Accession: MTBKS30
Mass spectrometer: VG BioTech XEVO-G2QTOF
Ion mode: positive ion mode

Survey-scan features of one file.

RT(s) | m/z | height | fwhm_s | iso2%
4 | 156.965 | 1.4e2 | 2 | -
5 | 118.940 | 1.6e2 | 3 | -
5 | 145.952 | 1.4e2 | 3 | -
5 | 297.083 | 1.3e2 | 3 | -
5 | 107.948 | 1.7e2 | 2 | -
5 | 199.987 | 1.4e2 | 2 | -
6 | 184.985 | 2.4e2 | 3 | -
7 | 182.960 | 1.3e2 | 2 | -
7 | 169.975 | 1.2e2 | 1 | -
9 | 171.996 | 1.4e2 | 3 | -
10 | 113.960 | 1.4e2 | 3 | -
10 | 128.952 | 3.6e2 | 4 | -
10 | 142.961 | 1.6e2 | 4 | -
10 | 147.931 | 1.6e2 | 3 | -
12 | 149.929 | 1.2e2 | 4 | -
12 | 145.929 | 1.7e2 | 5 | -
12 | 146.935 | 1.2e2 | 4 | -
12 | 182.965 | 1.9e2 | 2 | -
12 | 153.130 | 1.2e2 | 3 | -
13 | 112.957 | 1.5e2 | 3 | -
13 | 118.947 | 1.3e2 | 4 | -
13 | 149.933 | 1.4e2 | 2 | -
14 | 159.967 | 2.9e2 | 9 | -
14 | 156.965 | 1.5e2 | 3 | -
14 | 142.957 | 1.3e2 | 2 | -
15 | 96.961 | 1.8e2 | 3 | -
15 | 118.942 | 2.2e2 | 12 | -
15 | 156.968 | 1.4e2 | 3 | -
16 | 117.939 | 1.7e2 | 2 | -
17 | 169.975 | 1.2e2 | 2 | -
18 | 159.973 | 1.3e2 | 6 | -
19 | 159.964 | 2.8e2 | 6 | -
19 | 143.960 | 2.3e2 | 5 | -
19 | 145.935 | 1.6e2 | 5 | -
19 | 153.129 | 1.8e2 | 3 | -
19 | 154.966 | 1.6e2 | 4 | -
21 | 139.966 | 1.5e2 | 6 | -
21 | 145.953 | 1.4e2 | 3 | -
21 | 156.966 | 2.5e2 | 6 | -
21 | 97.967 | 1.9e2 | 4 | -
21 | 163.940 | 3.4e2 | 6 | -
21 | 159.967 | 3.2e2 | 7 | -
22 | 199.986 | 1.3e2 | 4 | -
22 | 143.956 | 2.9e2 | 2 | -
22 | 117.934 | 2.6e2 | 5 | -
23 | 184.986 | 2.1e2 | 2 | -
23 | 96.961 | 1.8e2 | 2 | -
24 | 184.982 | 1.5e2 | 4 | -
24 | 159.960 | 1.4e2 | 4 | -
24 | 146.938 | 1.2e2 | 2 | -
25 | 113.962 | 3.3e2 | 3 | -
25 | 143.960 | 2.9e2 | 2 | -
25 | 171.994 | 1.4e2 | 2 | -
25 | 149.931 | 1.3e2 | 8 | -
25 | 107.950 | 2.0e2 | 3 | -
26 | 145.930 | 2.0e2 | 3 | -
26 | 136.953 | 1.3e2 | 3 | -
26 | 118.940 | 1.7e2 | 5 | -
27 | 163.940 | 3.2e2 | 5 | -
27 | 184.988 | 2.2e2 | 3 | -
28 | 142.961 | 2.0e2 | 8 | -
28 | 96.960 | 1.4e2 | 9 | -
28 | 97.967 | 1.2e2 | 4 | -
28 | 159.965 | 3.6e2 | 7 | -
30 | 118.942 | 3.2e2 | 9 | -
30 | 117.935 | 2.3e2 | 7 | -
31 | 139.968 | 1.2e2 | 1 | -
31 | 187.960 | 1.2e2 | 6 | -
32 | 182.988 | 2.9e2 | 4 | -
32 | 163.937 | 2.8e2 | 2 | -
32 | 143.958 | 2.5e2 | 10 | -
33 | 118.942 | 2.0e2 | 5 | -
33 | 199.988 | 1.3e2 | 3 | -
33 | 113.963 | 3.3e2 | 11 | -
33 | 156.964 | 2.0e2 | 6 | -
34 | 142.962 | 1.4e2 | 2 | -
34 | 169.980 | 1.7e2 | 2 | -
34 | 135.945 | 5.0e2 | 19 | -
34 | 153.130 | 1.3e2 | 1 | -
34 | 145.931 | 2.4e2 | 4 | -
35 | 163.939 | 2.1e2 | 3 | -
35 | 147.930 | 1.4e2 | 5 | -
35 | 97.965 | 1.2e2 | 3 | -
35 | 145.928 | 2.3e2 | 3 | -
36 | 171.993 | 1.4e2 | 4 | -
36 | 159.974 | 1.3e2 | 2 | -
37 | 153.128 | 1.4e2 | 2 | -
37 | 142.959 | 1.7e2 | 5 | -
37 | 145.953 | 1.5e2 | 3 | -
38 | 118.944 | 2.0e2 | 3 | -
39 | 107.951 | 1.9e2 | 4 | -
39 | 118.936 | 1.3e2 | 3 | -
39 | 159.974 | 1.2e2 | 3 | -
40 | 163.942 | 3.5e2 | 5 | -
40 | 182.982 | 3.2e2 | 6 | -
40 | 145.927 | 2.0e2 | 2 | -
41 | 113.965 | 1.9e2 | 2 | -
41 | 145.957 | 1.6e2 | 1 | -
41 | 156.964 | 1.4e2 | 4 | -
41 | 118.940 | 1.5e2 | 2 | -
41 | 117.939 | 1.4e2 | 1 | -
41 | 97.969 | 1.4e2 | 3 | -
43 | 272.944 | 1.9e2 | 4 | -
44 | 94.046 | 4.8e2 | 6 | -
44 | 68.981 | 4.7e2 | 4 | -
44 | 82.014 | 4.2e2 | 4 | -
44 | 411.921 | 3.9e2 | 3 | -
44 | 73.531 | 3.5e2 | 4 | -
44 | 87.993 | 3.3e2 | 3 | -
44 | 158.013 | 3.0e2 | 6 | -
44 | 94.545 | 2.8e2 | 3 | -
44 | 106.999 | 1.9e2 | 4 | -
45 | 115.989 | 3.9e2 | 4 | -
45 | 149.953 | 3.1e2 | 3 | -
45 | 254.941 | 2.3e2 | 3 | -
45 | 151.950 | 1.6e2 | 8 | -
53 | 116.034 | 2.6e2 | 6 | -
53 | 131.034 | 2.5e2 | 7 | -
56 | 160.098 | 4.3e2 | 6 | -
56 | 70.065 | 3.6e2 | 5 | -
56 | 591.988 | 2.4e2 | 6 | -
57 | 187.000 | 4.9e2 | 6 | -
57 | 204.085 | 4.3e2 | 6 | -
57 | 99.043 | 4.3e2 | 8 | -
57 | 115.038 | 4.0e2 | 11 | -
57 | 476.151 | 3.0e2 | 5 | -
57 | 294.004 | 3.0e2 | 10 | -
57 | 414.034 | 2.4e2 | 6 | -
57 | 186.075 | 1.8e2 | 11 | -
57 | 429.927 | 1.3e2 | 10 | -
58 | 414.045 | 5.1e2 | 7 | -
58 | 174.077 | 4.1e2 | 6 | -
58 | 124.038 | 4.0e2 | 4 | -
58 | 441.099 | 4.0e2 | 5 | -
58 | 351.067 | 2.9e2 | 8 | -
58 | 174.112 | 2.9e2 | 4 | -
58 | 95.049 | 2.8e2 | 6 | -
58 | 141.017 | 1.8e2 | 9 | -
58 | 219.097 | 1.4e2 | 5 | -
59 | 142.087 | 4.6e2 | 6 | -
59 | 307.095 | 4.2e2 | 8 | -
59 | 384.081 | 4.1e2 | 4 | -
59 | 335.072 | 4.1e2 | 9 | -
59 | 664.116 | 4.0e2 | 5 | -
59 | 115.041 | 3.1e2 | 11 | -
59 | 130.086 | 2.6e2 | 11 | -
59 | 351.073 | 1.6e2 | 11 | -
60 | 72.080 | 5.0e2 | 4 | -
60 | 162.022 | 3.2e2 | 5 | -
60 | 525.174 | 2.7e2 | 5 | -
60 | 495.023 | 2.3e2 | 8 | -
61 | 228.121 | 4.9e2 | 5 | -
61 | 405.007 | 3.9e2 | 7 | -
61 | 233.059 | 3.7e2 | 7 | -
61 | 837.122 | 2.8e2 | 9 | -
61 | 605.019 | 1.7e2 | 6 | -
61 | 256.129 | 1.2e2 | 6 | -
62 | 205.032 | 1.3e2 | 7 | -
63 | 172.060 | 1.9e2 | 6 | -
63 | 133.049 | 1.7e2 | 13 | -
63 | 187.003 | 1.6e2 | 5 | -
63 | 216.963 | 1.2e2 | 3 | -
64 | 383.075 | 3.1e2 | 2 | -
65 | 143.037 | 1.6e2 | 7 | -
65 | 286.922 | 1.5e2 | 3 | -
65 | 285.905 | 1.3e2 | 2 | -
66 | 204.091 | 1.4e2 | 2 | -
66 | 321.962 | 3.5e2 | 4 | -
66 | 495.009 | 2.4e2 | 5 | -
66 | 264.019 | 1.8e2 | 2 | -
66 | 307.088 | 1.7e2 | 4 | -
66 | 142.123 | 4.6e2 | 8 | -
66 | 102.054 | 3.0e2 | 3 | -
66 | 322.970 | 2.5e2 | 2 | -
66 | 129.020 | 2.4e2 | 3 | -
66 | 89.023 | 2.3e2 | 8 | -
67 | 264.104 | 5.1e2 | 5 | -
67 | 368.005 | 2.2e2 | 6 | -
67 | 442.152 | 1.4e2 | 3 | -
67 | 142.082 | 1.4e2 | 3 | -
67 | 306.000 | 1.3e2 | 4 | -
67 | 172.061 | 1.8e2 | 2 | -
67 | 346.053 | 1.6e2 | 10 | -
67 | 150.076 | 1.4e2 | 4 | -
67 | 205.028 | 1.2e2 | 3 | -
67 | 157.011 | 4.4e2 | 5 | -
67 | 277.936 | 4.0e2 | 3 | -
67 | 143.032 | 3.0e2 | 2 | -
67 | 261.002 | 2.2e2 | 10 | -
67 | 346.039 | 1.8e2 | 2 | -
67 | 285.908 | 1.4e2 | 1 | -
68 | 233.056 | 2.3e2 | 3 | -
68 | 101.024 | 2.3e2 | 7 | -
68 | 251.074 | 2.0e2 | 4 | -
68 | 405.006 | 1.9e2 | 7 | -
68 | 175.022 | 1.9e2 | 14 | -
68 | 85.031 | 1.7e2 | 3 | -
68 | 396.034 | 2.2e2 | 3 | -
68 | 230.988 | 2.1e2 | 7 | -
68 | 141.960 | 2.1e2 | 3 | -
68 | 344.093 | 1.5e2 | 3 | -
69 | 300.046 | 3.1e2 | 4 | -
69 | 205.037 | 2.4e2 | 2 | -
69 | 142.087 | 1.8e2 | 5 | -
69 | 161.047 | 1.2e2 | 8 | -
69 | 174.076 | 2.9e2 | 3 | -
69 | 345.129 | 2.4e2 | 2 | -
69 | 186.997 | 1.3e2 | 2 | -
69 | 205.944 | 2.3e2 | 2 | -
69 | 113.965 | 2.0e2 | 4 | -
69 | 143.038 | 1.4e2 | 5 | -
69 | 148.053 | 1.2e2 | 2 | -
69 | 233.064 | 1.2e2 | 5 | -
70 | 128.947 | 2.2e2 | 6 | -
70 | 133.029 | 1.3e2 | 5 | -
70 | 226.068 | 1.3e2 | 2 | -
70 | 177.036 | 1.2e2 | 4 | -
70 | 142.125 | 1.2e2 | 4 | -
70 | 148.060 | 3.4e2 | 6 | -
70 | 244.076 | 2.7e2 | 3 | -
70 | 310.085 | 2.3e2 | 4 | -
70 | 344.085 | 1.8e2 | 4 | -
70 | 230.992 | 1.8e2 | 3 | -
70 | 284.132 | 1.4e2 | 7 | -
70 | 460.195 | 1.3e2 | 4 | -
72 | 127.041 | 2.3e2 | 3 | -
72 | 175.026 | 1.8e2 | 6 | -
72 | 356.159 | 1.8e2 | 5 | -
72 | 114.973 | 1.3e2 | 3 | -
73 | 124.040 | 2.6e2 | 4 | -
73 | 188.095 | 2.1e2 | 4 | -
73 | 275.989 | 1.4e2 | 4 | -
73 | 130.965 | 2.8e2 | 6 | -
73 | 256.076 | 1.9e2 | 3 | -
74 | 115.040 | 3.5e2 | 4 | -
74 | 256.081 | 1.3e2 | 2 | -
74 | 246.102 | 2.8e2 | 2 | -
74 | 124.037 | 1.6e2 | 4 | -
74 | 130.086 | 2.7e2 | 3 | -
75 | 277.031 | 4.4e2 | 3 | -
75 | 143.035 | 2.2e2 | 1 | -
75 | 146.092 | 1.9e2 | 3 | -
75 | 263.959 | 1.6e2 | 1 | -
75 | 259.962 | 1.2e2 | 5 | -
75 | 263.022 | 3.0e2 | 3 | -
75 | 188.093 | 2.5e2 | 3 | -
75 | 233.060 | 1.7e2 | 2 | -
75 | 114.973 | 1.3e2 | 2 | -
76 | 263.013 | 3.7e2 | 2 | -
76 | 189.039 | 3.4e2 | 3 | -
76 | 130.083 | 2.9e2 | 2 | -
76 | 219.092 | 1.3e2 | 2 | -
76 | 263.955 | 2.8e2 | 6 | -
76 | 115.037 | 2.8e2 | 3 | -
76 | 128.946 | 1.6e2 | 3 | -
76 | 131.034 | 1.5e2 | 7 | -
76 | 307.082 | 3.1e2 | 9 | -
76 | 335.938 | 1.8e2 | 2 | -
76 | 160.062 | 4.5e2 | 3 | -
76 | 143.033 | 2.6e2 | 4 | -
76 | 337.085 | 2.4e2 | 3 | -
76 | 186.996 | 1.9e2 | 1 | -
77 | 128.952 | 2.9e2 | 6 | -
77 | 98.983 | 2.6e2 | 3 | -
77 | 158.958 | 2.1e2 | 4 | -
77 | 277.040 | 1.7e2 | 3 | -
77 | 396.036 | 1.4e2 | 3 | -
77 | 335.943 | 3.0e2 | 8 | -
77 | 337.091 | 2.5e2 | 3 | -
77 | 172.057 | 1.9e2 | 3 | -
77 | 162.019 | 1.8e2 | 1 | -
77 | 160.059 | 3.6e2 | 3 | -
77 | 263.010 | 2.5e2 | 1 | -
78 | 143.957 | 1.9e2 | 2 | -
78 | 188.090 | 2.8e2 | 10 | -
78 | 205.037 | 2.2e2 | 7 | -
78 | 507.026 | 1.7e2 | 2 | -
78 | 145.051 | 1.2e2 | 10 | -
79 | 263.961 | 1.6e2 | 8 | -
79 | 348.071 | 1.4e2 | 5 | -
79 | 335.069 | 3.1e2 | 8 | -
79 | 142.122 | 2.0e2 | 6 | -
81 | 102.058 | 2.1e2 | 7 | -
81 | 576.092 | 2.1e2 | 4 | -
81 | 413.159 | 1.5e2 | 5 | -
81 | 205.031 | 1.4e2 | 5 | -
81 | 443.164 | 1.3e2 | 7 | -
81 | 405.014 | 1.2e2 | 7 | -
82 | 133.031 | 2.7e2 | 6 | -
83 | 231.101 | 2.2e2 | 8 | -
83 | 208.060 | 1.7e2 | 7 | -
83 | 578.097 | 1.3e2 | 5 | -
83 | 335.080 | 2.3e2 | 4 | -
83 | 229.154 | 2.1e2 | 6 | -
83 | 340.083 | 2.0e2 | 8 | -
83 | 482.106 | 1.4e2 | 7 | -
83 | 232.078 | 1.3e2 | 8 | -
83 | 346.051 | 1.3e2 | 2 | -
84 | 102.054 | 3.3e2 | 13 | -
84 | 290.078 | 2.1e2 | 7 | -
84 | 263.095 | 2.0e2 | 3 | -
84 | 85.027 | 1.4e2 | 5 | -
85 | 148.060 | 2.6e2 | 19 | -
85 | 571.193 | 2.6e2 | 4 | -
85 | 98.983 | 1.9e2 | 3 | -
85 | 180.049 | 1.7e2 | 7 | -
85 | 234.062 | 1.3e2 | 3 | -
85 | 624.099 | 1.2e2 | 5 | -
85 | 382.019 | 3.2e2 | 10 | -
85 | 317.017 | 2.2e2 | 11 | -
85 | 233.982 | 1.8e2 | 8 | -
86 | 305.967 | 2.5e2 | 4 | -
86 | 303.059 | 2.3e2 | 6 | -
86 | 348.143 | 1.4e2 | 5 | -
86 | 137.060 | 1.2e2 | 8 | -
87 | 277.038 | 2.9e2 | 3 | -
87 | 304.070 | 2.2e2 | 6 | -
89 | 244.077 | 1.5e2 | 5 | -
90 | 263.953 | 2.9e2 | 8 | -
90 | 189.033 | 2.2e2 | 2 | -
91 | 230.988 | 5.0e2 | 7 | -
91 | 438.981 | 3.3e2 | 4 | -
91 | 291.952 | 2.7e2 | 13 | -
91 | 68.998 | 1.3e2 | 6 | -
91 | 302.067 | 4.4e2 | 6 | -
91 | 202.954 | 4.3e2 | 2 | -
91 | 277.029 | 4.0e2 | 2 | -
91 | 215.015 | 1.7e2 | 3 | -
91 | 242.977 | 1.2e2 | 3 | -
92 | 201.957 | 1.7e2 | 2 | -
92 | 166.072 | 1.6e2 | 3 | -
93 | 148.063 | 1.8e2 | 3 | -
93 | 381.082 | 4.0e2 | 16 | -
93 | 332.557 | 1.9e2 | 4 | -
94 | 84.046 | 4.3e2 | 3 | -
94 | 130.962 | 1.8e2 | 5 | -
94 | 123.057 | 1.4e2 | 2 | -
94 | 179.049 | 2.0e2 | 3 | -
94 | 291.948 | 1.4e2 | 3 | -
94 | 127.040 | 1.3e2 | 10 | -
94 | 201.952 | 1.8e2 | 2 | -
94 | 127.036 | 1.4e2 | 2 | -
95 | 130.049 | 4.4e2 | 4 | -
95 | 175.022 | 2.9e2 | 2 | -
95 | 263.957 | 2.6e2 | 2 | -
95 | 143.957 | 1.3e2 | 4 | -
95 | 438.981 | 1.2e2 | 2 | -
95 | 332.570 | 1.2e2 | 3 | -
95 | 664.117 | 1.2e2 | 2 | -
95 | 142.085 | 1.5e2 | 4 | -
96 | 290.132 | 4.0e2 | 3 | -
96 | 381.077 | 3.6e2 | 5 | -
96 | 102.054 | 1.5e2 | 4 | -
96 | 302.058 | 2.8e2 | 1 | -
96 | 130.020 | 1.2e2 | 2 | -
96 | 120.067 | 1.6e2 | 4 | -
96 | 264.105 | 2.8e2 | 3 | -
96 | 344.092 | 1.5e2 | 2 | -
96 | 393.977 | 1.3e2 | 1 | -
96 | 305.960 | 1.3e2 | 2 | -
96 | 130.054 | 1.6e2 | 1 | -
96 | 162.076 | 1.6e2 | 5 | -
96 | 277.030 | 1.4e2 | 2 | -
96 | 148.054 | 1.3e2 | 1 | -
97 | 332.561 | 2.0e2 | 1 | -
97 | 114.972 | 1.2e2 | 3 | -
97 | 287.980 | 1.3e2 | 2 | -
99 | 130.964 | 5.0e2 | 3 | -
99 | 344.085 | 3.4e2 | 2 | -
99 | 127.041 | 2.0e2 | 2 | -
99 | 98.984 | 2.0e2 | 3 | -
99 | 143.960 | 1.4e2 | 4 | -
99 | 114.054 | 1.2e2 | 4 | -
99 | 113.963 | 1.9e2 | 1 | -
99 | 165.058 | 1.4e2 | 2 | -
99 | 309.095 | 1.3e2 | 3 | -
99 | 148.060 | 2.2e2 | 3 | -
99 | 116.069 | 2.0e2 | 6 | -
99 | 263.956 | 1.7e2 | 1 | -
99 | 142.117 | 1.5e2 | 3 | -
99 | 163.936 | 1.2e2 | 3 | -
99 | 290.132 | 3.7e2 | 1 | -
99 | 335.944 | 2.2e2 | 1 | -
99 | 428.033 | 1.9e2 | 3 | -
99 | 223.063 | 1.5e2 | 2 | -
100 | 130.046 | 2.3e2 | 3 | -
100 | 202.951 | 4.6e2 | 2 | -
100 | 308.089 | 5.0e2 | 1 | -
100 | 116.073 | 1.4e2 | 3 | -
100 | 130.964 | 3.5e2 | 1 | -
100 | 148.056 | 1.4e2 | 1 | -
100 | 159.968 | 1.2e2 | 2 | -
101 | 202.947 | 3.8e2 | 1 | -
101 | 381.087 | 2.3e2 | 1 | -
101 | 128.950 | 3.1e2 | 7 | -
101 | 136.072 | 2.3e2 | 4 | -
101 | 307.085 | 1.5e2 | 1 | -
101 | 335.938 | 1.8e2 | 2 | -
101 | 114.971 | 1.6e2 | 1 | -
101 | 291.950 | 1.7e2 | 0 | -
